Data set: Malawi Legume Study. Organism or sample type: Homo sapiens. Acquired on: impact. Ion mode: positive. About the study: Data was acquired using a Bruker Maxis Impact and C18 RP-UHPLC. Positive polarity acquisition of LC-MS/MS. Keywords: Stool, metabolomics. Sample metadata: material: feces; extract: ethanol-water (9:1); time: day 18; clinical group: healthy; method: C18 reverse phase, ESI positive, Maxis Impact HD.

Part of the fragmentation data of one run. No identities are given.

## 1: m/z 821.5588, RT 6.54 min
m/z | I(rel)
--- | ---
821.5627 | 100
431.2791 | 18
413.2699 | 18
356.2708 | 16
357.2779 | 15
355.2576 | 14
817.6105 | 10
566.5189 | 10
766.2205 | 9
781.0143 | 9
137.0964 | 8
340.2834 | 8
446.2347 | 8
519.4374 | 7
269.9341 | 7
434.9271 | 7
388.2510 | 6
484.3257 | 6
621.9658 | 6
299.2609 | 6
495.2174 | 6
566.4353 | 6
325.1523 | 6
343.2191 | 6
410.9426 | 6
509.1737 | 6
804.8560 | 6
150.9809 | 5
433.2321 | 5
148.0985 | 5
211.0950 | 5
524.9824 | 5
610.8676 | 5
765.5570 | 5
188.9176 | 5
413.1983 | 5

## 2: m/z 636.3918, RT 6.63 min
m/z | I(rel)
--- | ---
337.1043 | 100
338.1126 | 25
494.4935 | 11
322.2697 | 7
468.3268 | 6
192.9674 | 5

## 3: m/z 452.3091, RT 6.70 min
m/z | I(rel)
--- | ---
313.2761 | 100
280.3008 | 20
314.2762 | 13
301.9717 | 11
436.2905 | 10
400.9414 | 10
435.2639 | 9
353.8128 | 9
301.7346 | 8
450.2992 | 8
145.1005 | 8
239.2455 | 8
80.9436 | 8
283.2844 | 8
298.3098 | 8
384.8322 | 8
400.3309 | 8
256.9269 | 7
200.9519 | 7
334.1428 | 7
354.1522 | 6
366.1385 | 6
434.3077 | 6
281.3036 | 6
173.0198 | 6
320.1900 | 6
412.2029 | 6
449.9637 | 6
140.0680 | 5
282.2690 | 5
296.2822 | 5
365.1520 | 5
436.3759 | 5
437.2746 | 5
378.2755 | 5
142.0267 | 5

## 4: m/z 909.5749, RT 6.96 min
m/z | I(rel)
--- | ---
909.5769 | 100
863.5779 | 14
905.6315 | 14
864.5705 | 12
906.6153 | 11
309.1788 | 8
817.5643 | 8
537.2842 | 8
649.4296 | 8
212.1869 | 7
598.3427 | 7
802.4000 | 7
198.9502 | 7
135.0031 | 7
147.0430 | 7
295.9168 | 6
689.4721 | 6
809.6484 | 6
814.8591 | 6
191.1111 | 6
338.9568 | 6
391.2918 | 6
725.4293 | 6
251.9466 | 6
768.2500 | 6
810.4662 | 6
140.0589 | 5
167.9745 | 5
435.1823 | 5
458.2820 | 5
637.4653 | 5
87.0393 | 5
337.0915 | 5
415.8781 | 5
433.1821 | 5
590.7930 | 5

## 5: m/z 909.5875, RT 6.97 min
m/z | I(rel)
--- | ---
909.5833 | 100
905.6367 | 18
863.5784 | 17
688.3432 | 8
806.5018 | 8
551.2087 | 8
905.5480 | 7
608.2256 | 7
622.2721 | 7
882.2318 | 7
354.2016 | 7
907.5530 | 7
240.0211 | 6
571.0288 | 6
273.1299 | 5
517.1790 | 5
635.0665 | 5
595.3063 | 5
864.6055 | 5
270.1487 | 5
906.3682 | 5
907.6397 | 5
148.0767 | 5
625.1872 | 5
852.0651 | 5
332.9570 | 5
579.4424 | 5
783.1620 | 5
441.2435 | 4
541.9494 | 4
594.2836 | 4
906.6387 | 4
239.1786 | 4
509.2252 | 4
229.9471 | 4
579.2772 | 4

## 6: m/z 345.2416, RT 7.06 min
m/z | I(rel)
--- | ---
345.2433 | 100
163.0758 | 36
164.0830 | 14
85.1034 | 11
200.0398 | 11
175.0984 | 10
123.0468 | 9
142.0936 | 7
244.1031 | 7
147.0158 | 7
340.9420 | 7
97.0619 | 6
239.2325 | 6
229.0887 | 6
232.9609 | 5
149.1284 | 5

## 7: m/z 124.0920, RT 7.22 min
m/z | I(rel)
--- | ---
107.0594 | 100
83.0599 | 68

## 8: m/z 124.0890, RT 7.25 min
m/z | I(rel)
--- | ---
124.0874 | 100
107.0628 | 3

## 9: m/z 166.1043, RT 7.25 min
m/z | I(rel)
--- | ---
124.0880 | 100
148.0907 | 12
125.1083 | 11
149.0754 | 9
149.0898 | 8
126.0919 | 7
125.0820 | 6
82.0262 | 5
107.0617 | 5
84.0480 | 4
81.0421 | 4

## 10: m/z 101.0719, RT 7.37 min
m/z | I(rel)
--- | ---
101.0714 | 100
84.0905 | 7

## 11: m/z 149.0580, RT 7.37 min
m/z | I(rel)
--- | ---
149.0613 | 100
105.0350 | 11
105.0220 | 8

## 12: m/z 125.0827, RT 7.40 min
m/z | I(rel)
--- | ---
81.0447 | 100
83.0613 | 78

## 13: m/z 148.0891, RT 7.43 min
m/z | I(rel)
--- | ---
148.0906 | 100
123.9655 | 68
87.0183 | 60
105.0369 | 43
107.0250 | 26
130.0277 | 18

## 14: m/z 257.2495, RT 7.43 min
m/z | I(rel)
--- | ---
257.2499 | 100
215.1339 | 18
181.1621 | 15
136.0815 | 12
215.1980 | 12
175.0999 | 12
237.2329 | 11
190.1367 | 9
89.0601 | 9
83.0528 | 9
101.0607 | 9
161.0951 | 8
95.0831 | 8
93.0754 | 8
148.0833 | 8
125.0933 | 7
193.0759 | 7
241.1131 | 6
86.9915 | 6
172.0919 | 6
109.1018 | 5

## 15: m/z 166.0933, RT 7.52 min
m/z | I(rel)
--- | ---
124.0876 | 100
125.0722 | 26
126.0727 | 11
125.9904 | 7
151.0118 | 7
148.0854 | 5
81.0431 | 5
126.0278 | 5
120.0749 | 4

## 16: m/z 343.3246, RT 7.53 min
m/z | I(rel)
--- | ---
163.0793 | 100
105.0362 | 21
109.1029 | 19
97.1012 | 18
93.0561 | 18
341.2209 | 15
324.3293 | 13
326.1521 | 11
281.2051 | 10
248.0720 | 10
341.1105 | 8
133.0853 | 7
250.9155 | 7
268.0722 | 7
324.0374 | 7
341.3188 | 7
250.2611 | 7
83.0885 | 6
101.0587 | 6
111.1201 | 6
169.0377 | 6
221.1253 | 6
225.0569 | 6
286.8723 | 6
341.1943 | 6
268.2542 | 5
285.2856 | 5
297.1365 | 5

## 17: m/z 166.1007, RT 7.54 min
m/z | I(rel)
--- | ---
124.0878 | 100
166.0990 | 88
107.0616 | 7
144.0014 | 7
148.0871 | 6
122.0692 | 5
150.0567 | 5
82.0267 | 5
109.0457 | 4
123.0825 | 4

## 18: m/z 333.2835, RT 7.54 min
m/z | I(rel)
--- | ---
149.0607 | 100
105.0341 | 15
308.9057 | 12
81.0741 | 8
333.2792 | 8
273.1411 | 7
321.9939 | 6
121.1022 | 6
230.1372 | 6
262.9731 | 5
151.0695 | 5
253.1473 | 5
148.0082 | 5
113.1331 | 5
326.9176 | 5
331.2084 | 5

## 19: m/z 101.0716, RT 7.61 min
m/z | I(rel)
--- | ---
101.0727 | 100
83.0857 | 10

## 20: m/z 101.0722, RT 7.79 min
m/z | I(rel)
--- | ---
101.0709 | 100
83.0854 | 36
90.0040 | 8
88.0263 | 7

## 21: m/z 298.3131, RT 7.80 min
m/z | I(rel)
--- | ---
298.3144 | 100
257.2639 | 14
238.9547 | 8
296.1781 | 8
135.1202 | 7
102.0895 | 7
83.0887 | 6
184.8974 | 6
242.1407 | 4
197.1360 | 4

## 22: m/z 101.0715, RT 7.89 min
m/z | I(rel)
--- | ---
101.0723 | 100
83.0877 | 5

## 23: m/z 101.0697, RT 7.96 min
m/z | I(rel)
--- | ---
101.0716 | 100
83.0859 | 9
98.0104 | 5

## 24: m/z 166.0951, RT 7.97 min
m/z | I(rel)
--- | ---
166.0986 | 100
124.0870 | 84
125.0744 | 12
148.0821 | 12
150.0804 | 8
107.0602 | 6
151.0139 | 5
149.0940 | 4

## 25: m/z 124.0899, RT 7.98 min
m/z | I(rel)
--- | ---
124.0878 | 100
107.0582 | 1
84.0658 | 1
115.9699 | 1

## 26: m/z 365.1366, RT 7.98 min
m/z | I(rel)
--- | ---
365.1395 | 100
226.9486 | 4
158.9676 | 3
142.9480 | 3
243.0993 | 2
90.9782 | 2
229.9581 | 2
184.8977 | 2
269.2477 | 2
89.0607 | 2
93.0702 | 2
132.9854 | 2
172.1202 | 2
137.0584 | 2
190.0190 | 2
179.0559 | 2
311.2383 | 1
363.2182 | 1
363.3012 | 1

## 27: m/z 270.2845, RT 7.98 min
m/z | I(rel)
--- | ---
270.2811 | 100
254.1422 | 10
230.1445 | 9
233.1372 | 5
84.0856 | 5
148.0814 | 5
182.1980 | 5
134.9953 | 4
149.0890 | 4
150.0570 | 4
171.0882 | 4
173.0076 | 4
212.1236 | 4
250.8953 | 4
231.1381 | 3
152.0030 | 3
255.1537 | 3

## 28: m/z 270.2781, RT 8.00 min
m/z | I(rel)
--- | ---
230.1414 | 100
231.1298 | 89
148.0883 | 53
85.1061 | 51
213.8694 | 47
215.1229 | 45
207.1440 | 41
147.0201 | 38
254.1342 | 37
84.0791 | 34
158.1806 | 34
180.1498 | 33
233.1514 | 33
176.9704 | 32
228.1173 | 32
241.0855 | 28
191.1130 | 24
124.0865 | 22
232.1331 | 22

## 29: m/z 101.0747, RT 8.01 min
m/z | I(rel)
--- | ---
101.0713 | 100
98.0100 | 4

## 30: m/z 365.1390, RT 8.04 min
m/z | I(rel)
--- | ---
365.1391 | 100
226.9524 | 2
243.0944 | 1
284.8186 | 1
113.0596 | 1
219.1103 | 1
363.1555 | 1
97.0654 | 1
326.9153 | 1
350.8379 | 1
126.0261 | 1
197.0786 | 1
76.0487 | 1
363.2054 | 1
149.0204 | 1
158.9649 | 1
363.3628 | 1
82.9433 | 1
193.9877 | 1
307.1500 | 1
90.9790 | 1
226.1587 | 1
295.1107 | 1
347.1867 | 1
174.0117 | 1
179.1792 | 1
223.0765 | 1
243.0603 | 1
265.1405 | 1
319.1614 | 1
320.8656 | 1
348.1942 | 1

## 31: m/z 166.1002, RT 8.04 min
m/z | I(rel)
--- | ---
166.0987 | 100
124.0876 | 91
148.0877 | 6
83.0632 | 6
107.0623 | 5
84.0485 | 5
149.0769 | 4
123.0886 | 4
125.0909 | 4

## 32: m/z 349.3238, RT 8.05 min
m/z | I(rel)
--- | ---
349.3248 | 100
331.3087 | 10
139.0841 | 9
123.0860 | 9
109.0815 | 8
321.3129 | 7
332.3205 | 7
85.0989 | 6
276.1265 | 6
230.1360 | 5
163.1043 | 5
233.0300 | 5
331.1982 | 5
105.0335 | 5
178.0892 | 5
334.2836 | 5
149.0551 | 5
314.2827 | 5
347.2675 | 5
276.0270 | 4
290.1533 | 4
126.0279 | 4
140.0938 | 4
335.2867 | 4
162.1113 | 4
242.1100 | 4
259.1011 | 4
267.1267 | 4
304.3141 | 4
224.1046 | 4
347.1843 | 4

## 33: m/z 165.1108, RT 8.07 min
m/z | I(rel)
--- | ---
124.0864 | 100
165.1113 | 30
125.0912 | 15
83.0632 | 15
125.0714 | 14
107.0615 | 10
124.0552 | 10
148.0888 | 9
81.0418 | 9
147.0930 | 9
89.1052 | 6
123.0841 | 6
125.0546 | 6
147.0422 | 5
163.0854 | 5
84.0449 | 4
148.0701 | 4
123.0581 | 4

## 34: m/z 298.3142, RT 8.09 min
m/z | I(rel)
--- | ---
298.3117 | 100
283.1768 | 10
184.9007 | 9
174.1107 | 9
85.1020 | 8
195.1189 | 8
226.9460 | 8
184.8585 | 7
167.0857 | 7
251.1521 | 7
239.1136 | 6
261.2243 | 6
109.0654 | 6
241.1408 | 6
276.9411 | 5
286.1869 | 5

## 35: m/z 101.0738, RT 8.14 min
m/z | I(rel)
--- | ---
101.0707 | 100
83.0841 | 12

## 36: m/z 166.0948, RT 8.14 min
m/z | I(rel)
--- | ---
124.0879 | 100
125.0846 | 12
107.0635 | 8
123.0905 | 7
148.0854 | 6
110.0783 | 4

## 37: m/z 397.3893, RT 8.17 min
m/z | I(rel)
--- | ---
397.3875 | 100
85.1021 | 28
147.1198 | 27
161.1359 | 22
135.1151 | 21
226.9596 | 20
287.2694 | 19
236.9887 | 18
109.1039 | 17
257.2277 | 16
295.1746 | 15
293.1390 | 14
95.0843 | 13
107.0840 | 13
133.0827 | 13
299.2790 | 13
150.0998 | 13
157.1256 | 13
395.3068 | 13
123.0819 | 12
137.0943 | 12
121.1072 | 11
247.2430 | 11
338.1972 | 11
319.1766 | 11
108.0563 | 11
149.1311 | 11
159.1183 | 11
196.1292 | 11
256.1150 | 11
377.2473 | 11
105.0434 | 10
278.0343 | 10
367.2041 | 10
179.1798 | 10
309.1600 | 10

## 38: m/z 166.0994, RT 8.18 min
m/z | I(rel)
--- | ---
166.0991 | 100
124.0886 | 87
83.0600 | 7
84.0478 | 6
125.0707 | 5
125.0823 | 5
82.9078 | 4

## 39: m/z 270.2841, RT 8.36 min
m/z | I(rel)
--- | ---
270.2831 | 100
148.0856 | 8
254.1499 | 8
121.1070 | 8
152.0091 | 6
198.1567 | 6
237.1871 | 5
264.9966 | 5
88.0772 | 5
187.1041 | 5
85.1021 | 5
124.0857 | 5
152.0428 | 5
172.0889 | 5
212.1026 | 4
235.1583 | 3
240.1281 | 3

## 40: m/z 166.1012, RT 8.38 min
m/z | I(rel)
--- | ---
166.0992 | 100
124.0880 | 52
125.0894 | 5
125.0668 | 5
107.0609 | 3
83.0614 | 3
151.0196 | 3
150.9830 | 2
82.9500 | 2
151.0678 | 2
123.1013 | 2
148.0866 | 2
